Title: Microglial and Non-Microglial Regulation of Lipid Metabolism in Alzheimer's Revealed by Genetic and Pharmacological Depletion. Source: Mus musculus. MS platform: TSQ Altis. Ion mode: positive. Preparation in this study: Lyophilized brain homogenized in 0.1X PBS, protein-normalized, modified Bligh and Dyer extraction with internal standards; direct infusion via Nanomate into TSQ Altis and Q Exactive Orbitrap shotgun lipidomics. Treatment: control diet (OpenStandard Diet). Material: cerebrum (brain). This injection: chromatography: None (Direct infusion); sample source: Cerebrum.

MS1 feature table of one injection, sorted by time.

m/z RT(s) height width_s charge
611.7 761 1.7e5 17 -
672.2 762 2.4e5 170 -
943.3 762 2.4e5 21 -
945.4 762 2.4e5 6 -
962.9 762 2.2e5 5 -
962.1 762 2.1e5 6 -
656.1 762 1.7e5 15 -
610.4 763 1.8e5 11 -
597.9 763 1.7e5 10 -
617.3 764 2.1e5 6 -
583.3 764 2.1e5 180 -
639.0 764 1.8e5 9 -
544.2 764 1.8e5 169 -
504.3 764 1.7e5 51 -
585.6 764 1.6e5 7 -
939.3 765 2.6e5 9 -
703.7 765 2.0e5 9 -
609.6 765 1.9e5 8 -
509.7 765 1.7e5 13 -
606.4 765 1.5e5 11 -
911.9 766 2.7e5 13 -
954.1 766 2.6e5 19 1
593.2 766 2.5e5 28 -
995.0 766 2.3e5 13 -
922.1 766 2.1e5 9 -
973.8 766 2.0e5 15 -
510.4 766 2.0e5 16 -
567.0 766 1.9e5 12 -
993.6 767 2.3e5 14 -
616.9 767 2.0e5 13 -
903.2 767 2.0e5 12 -
943.1 767 1.9e5 6 -
594.1 767 1.9e5 26 -
961.0 767 1.5e5 6 -
905.2 768 2.6e5 18 -
951.1 768 2.3e5 8 -
666.8 768 1.7e5 8 -
512.9 768 1.5e5 39 -
668.5 769 2.4e5 28 -
589.5 770 2.6e5 13 -
